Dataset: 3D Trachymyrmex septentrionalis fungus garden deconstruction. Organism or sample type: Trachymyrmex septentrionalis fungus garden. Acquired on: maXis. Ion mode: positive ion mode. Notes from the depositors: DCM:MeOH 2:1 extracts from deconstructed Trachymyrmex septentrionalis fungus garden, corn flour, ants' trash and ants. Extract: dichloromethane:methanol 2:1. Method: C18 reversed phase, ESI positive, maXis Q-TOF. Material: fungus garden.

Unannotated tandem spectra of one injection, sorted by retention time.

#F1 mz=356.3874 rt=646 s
x: [167.994,170.190,195.121,226.239,244.266,245.266,268.303,338.375,354.409]
relInt: [3,3,4,3,4,3,4,5,100]

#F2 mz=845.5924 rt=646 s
x: [105.072,142.949,161.095,225.111,227.263,247.094,248.098,293.214,475.277,545.324,561.355,565.348,566.348,614.377,775.536,780.542,843.633,845.590]
relInt: [8,6,5,8,5,69,14,5,5,5,5,38,15,5,8,6,6,100]

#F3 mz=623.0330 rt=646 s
x: [274.934,292.918,300.323,331.956,351.965,373.962,393.969,395.969,413.976,455.984,457.977,475.990,477.987,540.004,541.003,558.017,620.704,623.028]
relInt: [8,9,24,19,10,10,15,9,17,16,9,11,33,84,12,22,100,88]

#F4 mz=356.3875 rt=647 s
x: [160.168,182.043,228.270,232.124,244.259,245.268,254.285,287.134,354.357,354.408]
relInt: [8,3,4,3,4,4,4,5,4,100]

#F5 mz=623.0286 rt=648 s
x: [269.935,300.326,331.957,333.948,351.958,353.959,393.977,413.975,415.973,457.981,475.988,477.993,540.009,558.009,620.631,620.699,621.509,623.035]
relInt: [14,56,15,16,18,15,20,26,18,18,34,55,100,48,13,100,12,94]

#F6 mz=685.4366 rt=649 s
x: [121.100,173.098,181.075,194.160,286.015,323.136,505.342,619.493,685.436]
relInt: [7,7,6,6,5,21,26,6,100]

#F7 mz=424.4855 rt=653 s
x: [100.075,157.107,218.127,236.123,249.108,254.280,256.304,272.296,280.314,282.318,296.335,300.326,336.358,337.355,338.374,340.363,422.471,424.486]
relInt: [7,4,4,4,4,7,9,11,4,9,4,20,4,4,9,4,5,100]

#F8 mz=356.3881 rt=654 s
x: [118.128,121.062,181.084,184.211,226.257,254.289,268.302,269.305,282.306,286.308,296.340,300.323,310.310,310.345,311.348,354.408]
relInt: [3,3,3,4,5,3,6,3,3,4,5,12,6,40,10,100]

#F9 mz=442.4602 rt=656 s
x: [116.112,151.096,165.096,184.075,282.318,300.331,328.352,338.373,339.376,340.391,341.403,352.386,353.388,356.388,357.396,422.317,424.449,440.437]
relInt: [6,8,6,6,9,19,9,64,17,100,16,13,6,97,27,7,28,8]

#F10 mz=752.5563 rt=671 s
x: [120.965,145.998,146.987,164.009,439.231,568.502,588.541,589.559,590.509,590.552,611.534,612.529,629.532,707.509,709.509,710.518,750.549,752.552]
relInt: [18,9,8,100,7,13,9,55,9,28,29,8,10,9,72,35,8,57]

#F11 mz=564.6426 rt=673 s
x: [96.079,105.072,155.150,255.069,267.250,282.279,284.343,300.323,310.307,312.359,327.335,327.365,328.350,365.302,380.209,562.375,562.635,564.641]
relInt: [2,2,2,2,1,5,2,2,2,2,2,2,2,1,1,2,2,100]

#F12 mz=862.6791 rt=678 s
x: [202.108,248.247,255.025,291.193,432.376,862.674]
relInt: [3,3,4,3,5,100]

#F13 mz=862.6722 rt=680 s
x: [147.079,218.198,302.005,463.360,797.069,862.679]
relInt: [4,4,4,5,4,100]

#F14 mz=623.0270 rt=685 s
x: [300.323,301.322,331.960,371.974,373.968,393.969,413.979,415.971,455.986,475.993,477.993,540.003,541.009,558.011,581.462,620.703,621.437,623.031]
relInt: [63,13,18,11,13,37,35,17,13,24,25,77,12,27,11,100,15,74]

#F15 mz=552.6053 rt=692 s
x: [95.093,209.092,267.266,269.262,282.318,296.330,297.332,298.319,298.351,300.330,324.361,333.207,338.372,356.387,357.385,550.485,550.590,552.604]
relInt: [9,7,23,7,11,83,12,9,10,14,8,7,6,64,15,9,98,100]

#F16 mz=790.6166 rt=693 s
x: [120.988,167.978,184.075,185.077,186.073,190.102,340.278,388.247,420.266,421.270,722.624,723.631,724.575,724.628,787.590,788.514]
relInt: [3,2,100,18,5,2,2,3,23,6,99,42,3,9,3,7]

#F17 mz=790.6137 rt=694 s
x: [120.986,146.018,167.981,176.999,184.074,185.079,186.077,327.217,330.242,340.279,420.264,421.274,652.543,722.551,722.630,723.630,724.645,788.517]
relInt: [4,3,9,3,100,14,8,3,3,3,23,5,3,5,71,46,14,23]

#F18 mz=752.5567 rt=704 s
x: [120.968,145.999,146.984,164.011,235.132,253.288,353.226,589.552,590.550,611.535,612.536,709.512,710.521,711.523,749.614,750.522,750.649,752.550]
relInt: [26,18,10,100,9,10,14,54,26,24,13,95,27,15,14,12,10,53]

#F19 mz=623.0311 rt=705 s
x: [204.971,300.328,301.329,331.953,351.957,368.384,392.016,413.965,415.968,455.958,457.990,475.997,477.985,540.005,540.985,558.020,620.705,623.033]
relInt: [15,48,10,19,11,9,9,19,18,11,12,28,38,93,13,46,100,95]

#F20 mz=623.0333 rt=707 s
x: [206.968,287.947,291.938,300.331,331.950,333.944,393.968,455.982,475.983,477.985,540.002,541.007,542.026,558.004,558.030,559.009,620.704,623.034]
relInt: [11,16,14,35,19,19,13,28,16,39,100,20,11,21,26,10,73,86]

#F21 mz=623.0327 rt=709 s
x: [300.327,331.953,351.914,351.965,373.965,393.971,413.975,455.989,457.980,475.988,477.985,519.999,540.003,541.009,558.020,620.707,621.407,623.040]
relInt: [33,23,13,15,12,34,17,30,20,23,35,12,100,14,38,89,18,82]

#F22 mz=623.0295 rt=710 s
x: [245.943,252.929,300.333,331.948,351.959,393.970,415.969,455.987,475.993,477.986,539.947,540.005,541.010,558.015,579.465,620.643,620.704,623.024]
relInt: [16,15,27,19,27,32,27,14,25,52,14,100,22,70,14,17,84,99]

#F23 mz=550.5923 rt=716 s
x: [254.280,267.266,272.295,294.322,296.298,296.327,298.312,300.326,314.298,338.372,356.390,357.389,411.303,450.434,534.610,547.494,548.588,550.589]
relInt: [4,13,8,3,5,13,4,7,3,9,16,10,3,4,7,3,4,100]

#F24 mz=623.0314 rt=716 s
x: [121.996,204.972,300.326,301.328,331.958,333.955,393.964,395.975,413.982,414.985,415.971,476.004,477.987,540.011,541.006,558.018,620.708,623.030]
relInt: [12,11,26,14,18,13,24,15,36,12,12,15,41,81,14,21,100,74]

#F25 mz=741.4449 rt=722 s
x: [120.968,124.935,164.010,166.010,247.240,265.250,306.284,337.268,461.197,462.198,577.513,578.525,599.496,600.467,603.532,604.538,697.488,741.440]
relInt: [25,7,27,7,10,9,12,7,58,21,19,7,12,8,100,22,10,80]

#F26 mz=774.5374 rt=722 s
x: [120.974,121.102,124.938,162.118,164.019,167.981,185.990,195.003,224.013,497.275,705.604,731.501,770.525,772.530,774.542]
relInt: [7,10,8,6,6,37,11,9,12,5,6,7,5,22,100]

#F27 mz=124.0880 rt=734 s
x: [106.066,107.063,108.071,122.099,124.088]
relInt: [5,17,4,4,100]

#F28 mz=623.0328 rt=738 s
x: [269.934,287.947,311.947,329.958,331.953,351.960,393.971,413.974,415.971,455.984,457.980,475.994,477.989,540.007,541.008,558.017,559.018,623.031]
relInt: [6,9,5,7,15,8,21,16,12,21,6,25,40,100,13,29,6,95]

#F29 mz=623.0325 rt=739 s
x: [287.950,290.924,291.935,331.950,351.956,393.971,413.975,415.969,455.986,457.984,475.996,477.989,478.993,540.006,541.007,558.014,559.011,623.032]
relInt: [6,7,6,10,8,29,15,18,23,7,28,46,6,100,13,35,5,87]

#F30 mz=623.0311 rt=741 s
x: [289.944,329.962,331.953,333.947,351.960,352.947,353.953,373.967,393.971,413.975,415.971,455.989,475.994,477.991,540.007,541.008,558.019,623.033]
relInt: [5,6,8,5,9,5,6,6,30,15,11,18,21,36,100,13,32,93]
